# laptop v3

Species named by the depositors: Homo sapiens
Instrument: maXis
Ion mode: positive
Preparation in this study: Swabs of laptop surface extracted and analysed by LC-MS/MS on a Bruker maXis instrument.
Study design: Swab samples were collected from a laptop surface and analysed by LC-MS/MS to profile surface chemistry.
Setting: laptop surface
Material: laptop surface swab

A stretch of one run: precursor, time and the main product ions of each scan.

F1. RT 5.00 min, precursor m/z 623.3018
623.3026;9999
435.1975;3698
209.0797;3178
621.3785;2502
437.2087;2173
620.3564;1798
193.1202;1655
621.3882;1655
211.0890;1554
621.3297;1452

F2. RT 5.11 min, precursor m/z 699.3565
699.3541;9999
537.3005;1791
697.3995;1116
538.2954;1008
697.3480;1008
385.1897;929
184.0702;890
367.2100;832
505.3058;812
191.0700;734

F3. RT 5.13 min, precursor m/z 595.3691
595.3696;9999
551.3785;1405
552.3834;471
451.2910;210
283.2000;149
425.3127;140
409.2676;125
593.3386;123
553.3909;120
391.2565;102

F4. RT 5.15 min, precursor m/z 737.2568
737.2604;9999
735.4603;3855
159.1224;3645
209.1128;3230
578.3073;3230
734.4862;3230
175.0731;2951
184.0733;2951
735.4087;2951
137.0580;2846

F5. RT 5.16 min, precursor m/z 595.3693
595.3681;9999
551.3786;1156
409.2188;393
593.3127;373
353.1875;332
552.3795;314
451.2789;251
425.3137;217
451.3013;213
409.2653;170

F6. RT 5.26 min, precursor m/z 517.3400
515.3035;9999
251.1254;8022
515.3575;7553
403.2117;4883
135.1145;4707
317.1668;4707
133.0665;4069
316.2484;4011
419.2336;3893
151.0597;3835

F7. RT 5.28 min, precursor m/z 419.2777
419.2757;9999
122.0866;1803
105.0368;1719
158.0629;1661
376.2924;1605
230.1541;1577
285.1552;1577
95.9363;1521
145.0209;1521
249.1478;1521

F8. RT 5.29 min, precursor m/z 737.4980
737.4999;9999
337.1023;3430
735.4033;2286
735.4689;1689
267.1427;1655
107.0887;1587
733.4691;1553
423.2415;1382
735.3411;1382
579.3462;1330

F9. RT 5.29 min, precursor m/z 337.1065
337.1063;9999
160.9901;2176
161.8784;1842
180.0037;1531
134.0464;1291
187.0779;1268
128.1115;1244
161.0647;1244
127.0155;1196
147.0853;1196

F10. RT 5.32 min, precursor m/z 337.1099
105.0329;9999
319.1832;8693
179.0021;8479
152.0683;7607
171.0834;6632
105.0704;6520
147.9862;6086
310.2757;5652
107.0404;5326
124.9998;5219

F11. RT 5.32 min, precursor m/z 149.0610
105.0340;9999
149.0581;4226
106.9253;725
106.0395;698
48.0741;670
115.0523;575
49.9689;547
73.0272;533
82.0644;506
105.0133;301

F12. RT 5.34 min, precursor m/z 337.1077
337.1072;9999
149.0645;1391
118.0772;1183
179.0018;1021
250.0801;998
284.9738;998
128.0599;928
136.9350;928
161.9946;928
189.0490;928

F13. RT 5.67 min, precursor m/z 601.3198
318.2392;9999
183.1027;9921
319.2454;9076
201.1102;7309
184.0736;7231
599.3273;7001
111.0456;6845
356.1619;6308
503.2990;6152
401.2315;5537

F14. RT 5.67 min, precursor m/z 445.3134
445.3158;9999
443.3514;1595
442.3136;1544
105.0664;1474
443.2864;1166
171.1121;1046
265.1434;1012
161.0597;978
197.1267;926
245.0661;926

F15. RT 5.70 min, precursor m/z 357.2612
357.2594;9999
97.0398;2519
200.1103;2093
296.3097;2093
105.9977;2015
142.9401;1938
121.0714;1860
109.0702;1821
254.2799;1783
295.2085;1783

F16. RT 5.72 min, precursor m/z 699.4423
699.4429;9999
697.4307;925
511.3458;794
163.0740;669
385.2282;575
267.1218;557
250.1838;533
215.1445;498
365.1331;492
361.2333;480

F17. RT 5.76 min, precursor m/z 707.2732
365.1359;9999
109.1055;1682
366.1376;1570
705.4442;1210
704.4435;1087
184.0746;964
321.2075;964
167.0690;944
533.2294;944
335.2231;790

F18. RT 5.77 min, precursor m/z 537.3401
537.3372;9999
535.3159;3278
363.2143;2240
145.1001;2103
347.2260;2076
267.1552;2049
534.3195;2049
205.1929;1968
348.2182;1803
105.9977;1694

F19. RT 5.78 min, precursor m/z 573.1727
573.1722;9999
291.1926;1678
385.2369;754
307.2242;571
107.0867;530
515.3594;500
361.2352;489
263.1278;483
571.3955;477
261.1161;465

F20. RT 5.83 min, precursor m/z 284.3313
284.3318;9999
68.9232;1517
106.0717;1272
109.1013;1138
130.0115;1116
264.2068;1049
205.0808;1027
95.1007;937
223.0750;937
95.0852;915

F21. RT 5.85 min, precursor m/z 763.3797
421.2338;9999
321.1445;2553
422.2363;1960
146.9823;1135
365.1358;770
221.0567;561
203.0453;372
322.1472;340
423.2386;272

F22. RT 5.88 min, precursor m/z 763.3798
421.2328;9999
321.1414;2780
365.1352;1900
221.0540;1196
422.2374;1180
366.1384;1037
322.1457;983
146.9821;895
423.2306;754
105.0388;552

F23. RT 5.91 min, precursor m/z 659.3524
365.1348;9999
366.1393;2844
317.2101;634
171.0861;524
313.1442;506
367.1452;506
255.1784;477
320.2541;477
657.4711;477
107.0837;448

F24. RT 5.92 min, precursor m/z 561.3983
561.3953;9999
559.3199;1041
291.1837;868
229.1136;788
365.1333;788
345.1920;707
146.0724;697
151.0744;666
153.0926;646
121.1009;637

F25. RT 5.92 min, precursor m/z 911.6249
911.6253;9999
365.1395;2741
907.5645;2558
366.1422;2396
907.5118;1936
575.3722;1682
568.3411;1636
632.3983;1544
56.0131;1521
181.1073;1474

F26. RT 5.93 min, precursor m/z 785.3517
443.2054;9999
444.2116;2190
365.1350;1052
783.4850;915
445.2021;802
445.2498;740
781.4746;699
525.3781;569
782.4633;546
447.2760;438

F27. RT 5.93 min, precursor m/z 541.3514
539.3516;9999
541.3494;5590
173.1348;2064
538.3575;2064
295.2256;1970
155.1119;1894
227.1285;1838
273.1830;1538
385.2326;1426
523.3591;1295

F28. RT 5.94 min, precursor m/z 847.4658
847.4670;9999
591.2264;2384
429.1735;1512
405.1360;1211
659.3620;1119
685.4152;823
365.1368;764
845.5070;608
347.0935;603
488.2427;500

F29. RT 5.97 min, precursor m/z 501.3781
227.1252;9999
499.3158;8820
213.1082;7087
313.2803;7087
165.0919;6301
501.3746;5276
255.1081;5196
185.1028;4725
171.1051;4410
241.7666;4410

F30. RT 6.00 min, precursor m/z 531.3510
531.3587;9999
529.3469;4541
415.2745;3980
411.3098;3008
529.2944;2683
105.0718;2654
142.9361;2360
513.3476;2300
189.1599;2153
227.1353;2093

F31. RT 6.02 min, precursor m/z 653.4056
184.0733;9999
653.4009;9291
383.2047;8041
651.4109;4497
384.2094;4440
465.3016;1929
107.0854;1532
125.0026;1474
339.1583;1290
650.4131;1262

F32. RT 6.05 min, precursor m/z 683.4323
683.4335;9999
184.0724;1471
384.2070;771
155.0722;765
171.0639;719
153.0950;627
366.1350;614
681.4371;601
389.2198;568
383.1995;555

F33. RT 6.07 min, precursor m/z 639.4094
184.0733;9999
639.4080;7699
365.1323;1210
553.2986;886
124.9994;850
185.0796;735
147.1187;545
636.3979;545
637.3948;510
171.0634;460

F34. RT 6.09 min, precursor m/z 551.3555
551.3552;9999
465.2455;458
215.0905;448
549.3463;368
166.0935;306
339.2500;284
125.0948;281
519.8337;281
265.1499;275
227.1283;269

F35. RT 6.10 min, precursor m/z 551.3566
551.3542;9999
549.3577;1044
465.2401;737
339.2538;626
91.0567;596
548.3694;572
199.0971;561
271.1493;531
519.8318;525
111.0406;501

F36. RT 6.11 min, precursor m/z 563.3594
563.3592;9999
561.3393;1117
547.3598;440
446.2536;415
377.2588;383
560.3289;341
525.3733;326
560.3777;309
365.1303;294
405.2909;284

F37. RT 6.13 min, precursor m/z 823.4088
823.4065;9999
819.5375;264
184.0732;254
423.2003;240
319.2285;206
820.4852;206
623.3087;187
611.4071;158
820.5381;158
203.1911;156

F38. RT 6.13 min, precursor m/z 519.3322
519.3325;9999
517.3740;476
319.2214;405
227.1290;325
481.3558;285
331.1975;227
147.1142;187
417.2310;182
245.1381;171
223.0975;160

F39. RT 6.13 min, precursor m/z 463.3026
463.3029;9999
461.2846;884
243.1208;647
105.0691;473
199.0926;454
377.1990;411
215.0865;404
208.1102;367
337.1573;367
131.0268;336

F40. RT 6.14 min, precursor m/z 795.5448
795.5424;9999
184.0757;395
791.5607;306
793.4845;211
537.3336;196
283.1239;188
163.1255;185
166.0952;185
293.1453;185
793.4452;185

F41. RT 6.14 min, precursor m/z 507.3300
507.3297;9999
505.3195;1016
505.3541;684
107.0939;641
127.0369;547
288.1516;454
163.1102;432
171.0550;418
179.1030;411
186.2057;411

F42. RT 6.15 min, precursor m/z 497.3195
497.3188;9999
495.3229;311
494.3161;173
233.0803;167
199.1232;165
494.3557;158
495.3777;154
494.8301;144
290.8513;132
54.0730;121

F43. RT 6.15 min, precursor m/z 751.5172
751.5148;9999
749.4496;295
523.3687;180
171.1014;178
511.2755;173
601.2414;171
435.2707;169
748.4128;166
156.0442;164
401.2171;159

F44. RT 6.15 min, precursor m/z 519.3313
519.3329;9999
517.3708;1533
517.3119;401
516.8238;388
161.0948;280
227.1266;278
516.3661;255
181.0802;239
311.2491;229
481.3634;219

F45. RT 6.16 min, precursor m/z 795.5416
795.5421;9999
793.5356;330
184.0727;285
793.4444;214
433.2303;200
417.2665;193
497.3131;193
791.4575;190
455.2897;187
161.1037;185

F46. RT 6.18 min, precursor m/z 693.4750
693.4741;9999
184.0716;1019
691.4260;364
691.4113;345
211.0889;241
193.1176;230
511.3480;227
135.1167;203
249.1094;200
690.4271;200

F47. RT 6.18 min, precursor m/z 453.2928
453.2934;9999
451.2995;407
435.3070;328
438.4407;236
450.8268;226
331.1845;222
155.1019;195
199.1972;195
203.1146;188
133.0865;185

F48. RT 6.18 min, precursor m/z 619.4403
619.4377;9999
319.2249;1045
320.2277;517
617.3639;391
321.2437;361
617.4195;335
167.0704;329
247.2392;282
585.3594;261
322.2427;235

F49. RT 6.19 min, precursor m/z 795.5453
795.5430;9999
184.0746;252
791.4637;213
377.1840;211
499.2952;208
167.0704;195
175.1042;190
185.0906;188
744.5963;182
469.2895;177

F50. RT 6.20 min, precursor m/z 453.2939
453.2938;9999
243.1353;221
451.3422;215
451.2971;201
451.0380;195
310.0374;186
97.1163;177
289.1802;174
422.0418;174
295.2975;168

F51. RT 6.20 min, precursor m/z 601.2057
601.2034;9999
233.0780;4448
381.0955;3530
479.1640;2666
382.1022;1241
563.8694;1011
234.0831;928
385.2359;708
319.2217;698
598.3588;689

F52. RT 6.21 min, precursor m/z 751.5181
751.5179;9999
749.6119;210
749.5093;172
469.2685;163
245.0616;157
749.4595;140
507.3190;138
451.2112;125
702.3780;117
533.3629;114

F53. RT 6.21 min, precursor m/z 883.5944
883.5953;9999
881.5148;453
881.5870;376
587.3328;345
333.1924;254
864.4609;244
880.4807;244
269.1213;216
443.1961;212
133.0972;209

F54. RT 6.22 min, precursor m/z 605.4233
605.4224;9999
603.3798;278
307.1867;154
337.1089;143
365.1371;135
235.1022;133
173.0945;122
393.3362;120
282.1679;118
311.1587;114

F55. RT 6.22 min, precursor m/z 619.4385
619.4387;9999
307.1465;184
321.2416;162
267.1641;148
151.1109;143
319.2190;136
617.3939;123
380.2371;121
128.1091;114
466.3350;111

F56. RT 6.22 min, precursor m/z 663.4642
663.4652;9999
184.0735;272
661.4299;222
661.3961;152
139.0724;126
367.2766;118
209.1354;111
163.1127;105
660.3835;105
267.1641;101

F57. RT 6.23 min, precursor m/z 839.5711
839.5696;9999
837.4946;185
157.0968;164
309.2010;160
185.0767;158
837.6165;147
265.1365;142
534.3367;142
836.5532;142
483.2721;137

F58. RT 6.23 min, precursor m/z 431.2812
431.2808;9999
429.3201;1492
133.0971;554
135.1190;536
145.1022;437
394.3625;437
185.1326;402
311.2933;402
429.3583;390
187.1430;384

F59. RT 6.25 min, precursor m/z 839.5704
839.5708;9999
837.5213;323
184.0734;311
119.0836;282
707.4745;274
483.2492;248
209.1173;241
213.1121;226
835.4974;226
475.2802;215

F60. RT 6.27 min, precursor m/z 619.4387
619.4391;9999
617.4156;257
319.2192;144
147.1143;117
616.4373;111
617.4699;108
333.2008;104
617.3792;102
317.1700;98
563.4589;97
